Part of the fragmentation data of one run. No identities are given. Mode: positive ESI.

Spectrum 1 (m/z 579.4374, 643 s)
213.148 <3> 263.244 <2> 282.259 <4> 323.187 <100> 324.190 <22> 325.200 <12> 326.235 <2> 341.199 <6> 349.167 <2> 576.404 <2> 576.472 <2> 577.421 <7> 577.519 <2> 579.440 <20>

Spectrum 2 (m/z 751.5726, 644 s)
95.054 <2> 147.094 <3> 203.160 <3> 294.302 <2> 307.287 <3> 361.264 <30> 362.268 <7> 392.286 <9> 469.311 <3> 611.543 <2> 612.544 <2> 694.544 <6> 695.546 <3> 751.573 <100>

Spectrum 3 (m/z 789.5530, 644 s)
233.063 <4> 251.076 <3> 261.060 <3> 279.072 <16> 280.077 <3> 297.084 <11> 353.151 <4> 617.402 <4> 677.428 <5> 729.532 <11> 730.532 <6> 786.592 <14> 787.594 <10> 789.554 <100>

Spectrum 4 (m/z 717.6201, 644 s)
90.004 <4> 108.017 <19> 349.188 <3> 352.312 <100> 353.314 <21> 354.319 <5> 398.301 <7> 399.303 <2> 416.312 <88> 417.314 <23> 418.316 <5> 714.526 <5> 715.030 <3> 715.561 <3>

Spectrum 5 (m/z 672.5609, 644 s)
90.003 <5> 108.017 <17> 110.014 <3> 334.300 <8> 352.312 <100> 353.316 <24> 354.321 <2> 398.303 <4> 399.309 <2> 416.312 <39> 417.317 <7> 418.314 <2> 669.523 <3> 670.549 <2>

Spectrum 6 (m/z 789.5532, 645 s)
233.065 <6> 251.075 <4> 279.073 <24> 280.073 <4> 297.083 <13> 298.089 <3> 353.150 <4> 617.399 <6> 677.423 <4> 729.525 <12> 730.536 <6> 786.592 <16> 787.596 <8> 789.554 <100>

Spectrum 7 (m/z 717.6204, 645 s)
108.018 <31> 349.187 <12> 352.311 <100> 353.314 <30> 354.317 <4> 369.341 <5> 398.304 <8> 416.312 <86> 417.316 <26> 418.311 <6> 714.532 <10> 715.024 <5> 715.521 <6> 715.578 <5>

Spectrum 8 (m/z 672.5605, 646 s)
108.017 <43> 210.166 <5> 334.306 <9> 352.311 <100> 353.314 <20> 398.299 <5> 416.312 <34> 417.314 <13> 604.525 <12> 669.404 <6> 669.454 <5> 669.517 <7> 669.565 <8> 670.544 <9>

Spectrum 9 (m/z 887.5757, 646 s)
531.239 <10> 549.249 <7> 559.232 <9> 591.259 <100> 592.263 <46> 593.265 <8> 608.264 <14> 609.271 <47> 610.275 <20> 869.563 <11> 870.567 <8> 884.633 <9> 885.634 <9> 887.575 <26>

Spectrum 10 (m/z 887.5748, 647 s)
531.239 <10> 549.248 <7> 559.230 <8> 591.260 <100> 592.262 <40> 593.267 <8> 608.262 <14> 609.269 <46> 610.273 <17> 869.562 <11> 870.569 <8> 884.630 <6> 885.562 <9> 887.573 <27>

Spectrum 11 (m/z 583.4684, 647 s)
266.270 <4> 280.248 <1> 282.268 <2> 284.281 <2> 308.286 <2> 327.218 <28> 328.221 <6> 329.222 <1> 546.523 <3> 564.536 <4> 565.546 <1> 566.547 <2> 581.454 <9> 583.468 <100>

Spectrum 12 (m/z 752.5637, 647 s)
147.094 <6> 203.158 <11> 269.213 <6> 294.304 <10> 307.290 <12> 361.263 <100> 362.266 <32> 363.271 <5> 392.286 <23> 393.288 <7> 611.542 <9> 612.545 <5> 694.539 <8> 752.574 <27>

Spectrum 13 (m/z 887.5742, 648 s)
531.236 <11> 549.248 <7> 559.232 <7> 591.259 <100> 592.263 <40> 593.264 <9> 608.263 <16> 609.270 <50> 610.274 <19> 820.632 <6> 869.563 <13> 870.569 <7> 885.559 <13> 887.573 <30>

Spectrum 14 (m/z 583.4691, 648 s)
264.251 <4> 266.269 <5> 280.250 <3> 282.265 <5> 284.282 <3> 300.279 <4> 327.219 <40> 328.221 <10> 546.524 <7> 564.532 <10> 565.536 <4> 566.547 <6> 581.450 <9> 583.469 <100>

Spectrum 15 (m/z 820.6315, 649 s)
184.051 <1> 753.552 <1> 759.541 <1> 817.694 <1> 818.657 <1> 820.632 <100>

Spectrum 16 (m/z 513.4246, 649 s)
147.089 <1> 165.027 <1> 256.246 <14> 257.255 <2> 274.262 <1> 282.268 <2> 283.250 <10> 311.279 <2> 513.424 <100>

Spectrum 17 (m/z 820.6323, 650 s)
184.049 <1> 348.133 <1> 759.535 <1> 817.632 <1> 817.698 <1> 818.620 <1> 818.656 <1> 820.632 <100>

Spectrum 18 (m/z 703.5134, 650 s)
286.130 <2> 304.143 <1> 322.149 <1> 350.148 <1> 434.284 <1> 447.240 <1> 461.243 <1> 462.276 <1> 479.256 <4> 480.257 <1> 591.386 <15> 592.389 <6> 701.552 <1> 703.514 <100>

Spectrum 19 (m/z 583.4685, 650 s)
264.253 <8> 266.269 <3> 282.265 <9> 284.281 <6> 300.277 <8> 303.215 <3> 327.218 <70> 328.222 <14> 548.535 <4> 564.534 <4> 566.547 <12> 567.553 <6> 581.450 <6> 583.468 <100>

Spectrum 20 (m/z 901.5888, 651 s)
531.245 <10> 563.266 <10> 565.238 <17> 591.258 <100> 592.262 <25> 607.251 <13> 609.270 <10> 622.282 <15> 623.290 <35> 624.260 <16> 625.267 <32> 626.267 <23> 870.565 <12> 901.590 <38>

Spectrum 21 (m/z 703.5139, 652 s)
286.129 <1> 304.138 <1> 322.151 <1> 350.150 <1> 434.282 <1> 461.247 <1> 462.279 <1> 479.257 <4> 480.265 <1> 591.385 <14> 592.390 <6> 593.397 <2> 701.555 <1> 703.514 <100>

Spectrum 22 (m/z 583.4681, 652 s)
93.038 <5> 264.252 <6> 282.265 <17> 284.280 <5> 300.277 <10> 303.216 <28> 318.290 <5> 327.218 <83> 328.220 <15> 566.548 <19> 580.634 <6> 581.281 <5> 581.454 <16> 583.470 <100>

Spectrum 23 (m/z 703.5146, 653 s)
304.144 <1> 322.154 <1> 350.146 <1> 367.125 <1> 434.280 <1> 461.251 <1> 462.281 <1> 479.255 <4> 480.261 <1> 591.385 <18> 592.388 <7> 593.398 <1> 701.573 <1> 703.514 <100>

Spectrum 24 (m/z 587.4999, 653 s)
264.250 <1> 282.264 <1> 284.279 <1> 300.278 <1> 303.216 <13> 304.217 <2> 327.219 <2> 328.223 <2> 329.234 <1> 566.557 <1> 569.495 <1> 584.470 <3> 585.483 <4> 587.501 <100>

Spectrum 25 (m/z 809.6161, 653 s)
527.351 <1> 806.615 <1> 807.624 <1> 809.615 <100>

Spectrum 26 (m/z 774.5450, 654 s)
120.937 <27> 145.973 <11> 163.984 <47> 184.052 <11> 307.286 <15> 463.216 <30> 611.542 <11> 633.518 <36> 634.524 <18> 703.511 <13> 731.500 <100> 732.503 <53> 772.573 <24> 774.545 <73>

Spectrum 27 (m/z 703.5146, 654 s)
211.074 <1> 319.179 <1> 367.132 <1> 432.254 <1> 447.244 <1> 461.242 <1> 479.257 <4> 480.260 <1> 591.387 <16> 592.391 <5> 593.387 <1> 700.541 <1> 701.565 <3> 703.514 <100>

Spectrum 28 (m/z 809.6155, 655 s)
527.361 <1> 528.356 <1> 583.252 <1> 806.600 <1> 807.624 <1> 809.615 <100>

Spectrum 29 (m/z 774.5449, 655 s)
120.937 <27> 145.972 <14> 163.984 <63> 184.051 <8> 307.285 <15> 463.214 <17> 611.540 <14> 633.522 <43> 634.529 <17> 731.503 <98> 732.504 <44> 733.508 <15> 772.575 <26> 774.545 <100>

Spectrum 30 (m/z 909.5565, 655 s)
537.222 <19> 538.229 <9> 555.235 <25> 556.240 <7> 581.214 <14> 582.217 <5> 587.261 <14> 588.268 <5> 613.244 <17> 614.245 <7> 631.253 <100> 632.255 <41> 633.257 <5> 909.559 <82>

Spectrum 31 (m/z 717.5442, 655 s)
147.087 <4> 161.108 <7> 237.066 <13> 349.189 <68> 350.192 <15> 352.313 <8> 369.337 <9> 433.264 <8> 434.272 <5> 714.022 <10> 714.519 <24> 715.029 <22> 715.543 <19> 717.544 <100>

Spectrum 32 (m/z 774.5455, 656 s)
120.938 <34> 145.972 <13> 163.984 <64> 184.053 <11> 307.288 <26> 463.218 <26> 633.524 <40> 634.521 <16> 731.500 <100> 732.507 <58> 733.506 <12> 771.564 <9> 772.577 <30> 774.547 <92>

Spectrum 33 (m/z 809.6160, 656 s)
83.052 <1> 184.051 <1> 369.343 <2> 553.326 <3> 553.421 <1> 554.331 <1> 583.253 <2> 584.241 <1> 685.469 <1> 806.608 <2> 806.685 <1> 807.568 <1> 807.626 <3> 809.616 <100>

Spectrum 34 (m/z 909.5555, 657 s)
537.227 <19> 538.230 <8> 555.232 <22> 556.239 <5> 581.216 <13> 582.223 <8> 587.262 <13> 588.260 <5> 613.240 <13> 614.246 <5> 631.254 <100> 632.258 <34> 633.259 <10> 909.555 <76>

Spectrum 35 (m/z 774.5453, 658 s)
120.937 <23> 163.984 <76> 184.050 <17> 307.285 <28> 463.217 <38> 633.525 <48> 634.527 <23> 731.501 <100> 732.505 <60> 733.503 <16> 771.569 <13> 771.624 <16> 772.575 <31> 774.545 <98>

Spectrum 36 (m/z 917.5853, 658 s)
503.240 <8> 552.273 <11> 565.246 <11> 579.260 <38> 580.265 <18> 606.247 <10> 607.254 <34> 608.258 <9> 639.283 <72> 640.286 <32> 799.557 <9> 885.556 <41> 886.560 <30> 917.583 <100>

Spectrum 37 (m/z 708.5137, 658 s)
439.201 <10> 495.262 <63> 496.265 <26> 497.269 <6> 551.326 <100> 552.331 <33> 553.336 <9> 607.390 <93> 608.393 <33> 609.398 <9> 663.454 <85> 664.458 <35> 665.463 <9> 705.523 <4>

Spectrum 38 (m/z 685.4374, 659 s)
685.438 <100>

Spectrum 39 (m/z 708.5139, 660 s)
439.197 <13> 440.200 <3> 495.262 <80> 496.266 <28> 497.270 <5> 551.327 <98> 552.330 <41> 553.334 <7> 607.391 <100> 608.394 <41> 609.395 <9> 663.456 <81> 664.459 <39> 665.461 <8>

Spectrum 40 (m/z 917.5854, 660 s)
503.242 <11> 552.271 <15> 565.246 <14> 579.259 <48> 580.263 <24> 606.252 <9> 607.253 <30> 608.259 <9> 639.281 <79> 640.286 <36> 885.559 <41> 886.563 <27> 887.564 <9> 917.585 <100>

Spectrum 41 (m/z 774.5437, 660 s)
111.062 <20> 120.937 <23> 163.985 <60> 184.051 <14> 307.287 <23> 463.219 <30> 464.223 <13> 611.539 <13> 633.524 <35> 634.529 <22> 731.502 <100> 732.506 <52> 772.573 <39> 774.542 <88>

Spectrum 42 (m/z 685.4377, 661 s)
685.438 <100>

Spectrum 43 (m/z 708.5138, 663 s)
439.198 <17> 440.200 <5> 495.262 <88> 496.266 <31> 497.269 <4> 551.326 <99> 552.331 <39> 553.333 <8> 607.390 <100> 608.395 <42> 609.398 <10> 663.455 <75> 664.459 <38> 665.462 <8>

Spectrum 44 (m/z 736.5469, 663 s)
74.061 <23> 416.307 <19> 449.258 <7> 480.309 <20> 481.315 <4> 551.329 <3> 614.545 <5> 615.557 <4> 669.544 <5> 672.557 <24> 673.560 <14> 733.542 <7> 734.590 <3> 736.554 <100>

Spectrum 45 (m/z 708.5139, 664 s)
439.198 <15> 495.262 <75> 496.266 <25> 551.327 <100> 552.330 <34> 553.334 <6> 607.391 <90> 608.395 <37> 609.400 <10> 637.480 <7> 639.503 <5> 663.455 <69> 664.458 <29> 665.465 <7>

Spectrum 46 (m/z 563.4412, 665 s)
121.072 <7> 133.074 <6> 163.090 <4> 211.128 <5> 282.267 <8> 307.191 <23> 309.208 <6> 310.301 <6> 559.520 <5> 560.519 <58> 561.394 <10> 561.452 <12> 561.524 <15> 563.444 <100>

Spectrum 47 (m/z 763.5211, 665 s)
101.039 <100> 102.044 <9> 102.096 <36> 146.955 <6> 158.939 <11> 184.053 <15> 377.224 <19> 378.224 <15> 383.362 <7> 459.325 <6> 598.495 <6> 629.512 <6> 760.598 <30> 761.607 <15>

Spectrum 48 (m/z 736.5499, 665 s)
74.061 <11> 416.309 <15> 417.308 <6> 449.263 <6> 454.291 <6> 480.306 <42> 481.309 <11> 482.303 <7> 600.545 <7> 630.532 <7> 669.537 <7> 672.555 <30> 673.549 <13> 736.553 <100>

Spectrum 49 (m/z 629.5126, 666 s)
285.211 <3> 307.197 <2> 345.229 <9> 346.236 <2> 563.444 <4> 569.488 <14> 570.491 <5> 626.459 <2> 626.530 <4> 626.965 <1> 627.449 <2> 627.497 <2> 627.542 <4> 629.512 <100>

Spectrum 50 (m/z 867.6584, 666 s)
132.075 <1> 307.185 <1> 563.442 <1> 585.391 <1> 591.262 <2> 592.270 <1> 796.529 <4> 796.598 <1> 797.525 <3> 798.521 <1> 865.686 <1> 867.659 <100>

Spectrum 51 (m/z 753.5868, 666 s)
203.159 <3> 307.286 <4> 361.264 <28> 362.268 <6> 392.284 <6> 431.251 <20> 432.253 <4> 469.309 <18> 470.308 <5> 497.339 <16> 498.346 <6> 611.533 <3> 751.603 <3> 753.589 <100>

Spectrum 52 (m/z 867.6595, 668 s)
104.074 <1> 158.938 <1> 341.198 <1> 559.517 <1> 585.396 <1> 593.276 <1> 796.528 <6> 797.532 <6> 798.520 <1> 799.568 <1> 811.478 <1> 864.726 <1> 865.698 <2> 867.659 <100>

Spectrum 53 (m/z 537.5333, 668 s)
281.281 <16> 282.266 <100> 283.269 <20> 284.274 <2> 299.294 <18> 300.297 <2> 310.298 <1> 537.535 <3>

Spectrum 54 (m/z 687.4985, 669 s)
283.189 <2> 431.249 <100> 432.252 <27> 433.256 <5> 562.516 <1> 685.437 <71>

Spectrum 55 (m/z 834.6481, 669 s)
831.117 <1> 831.618 <1> 832.629 <1> 834.648 <100>

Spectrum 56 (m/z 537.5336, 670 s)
256.245 <2> 264.255 <1> 281.280 <12> 282.266 <100> 283.268 <19> 284.271 <2> 299.294 <19> 300.293 <4> 364.166 <1> 537.534 <2>

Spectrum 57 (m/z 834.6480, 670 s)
496.323 <1> 834.647 <100>

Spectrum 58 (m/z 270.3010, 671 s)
69.032 <2> 85.066 <2> 123.088 <2> 184.187 <2> 186.199 <39> 187.205 <3> 208.150 <2> 226.234 <16> 227.242 <3> 270.300 <100>

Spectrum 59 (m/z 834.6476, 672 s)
831.117 <1> 831.617 <1> 834.649 <100>

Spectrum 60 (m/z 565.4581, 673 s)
147.092 <3> 251.113 <3> 264.253 <2> 281.282 <2> 282.264 <4> 308.192 <2> 309.208 <4> 309.315 <2> 310.300 <3> 311.222 <4> 311.312 <2> 563.374 <4> 563.450 <9> 565.458 <100>

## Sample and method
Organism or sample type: Sarcophyton glaucum
Instrument: maXis
Study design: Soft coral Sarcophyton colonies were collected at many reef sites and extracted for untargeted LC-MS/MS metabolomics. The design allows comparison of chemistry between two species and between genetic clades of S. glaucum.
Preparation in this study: Dried coral extracted with dichloromethane-methanol (1:1); internal standard added; reverse-phase C18 LC, ESI positive, maXis QTOF.
Latitude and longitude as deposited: 7.27 N, 134.53 E
Genotype: clade F
Method: C18 reverse phase, ESI positive, maXis
Material: soft coral tissue, dried
Extract: dichloromethane-methanol (1:1)
Title: Sarcophyton coral samples from Palau
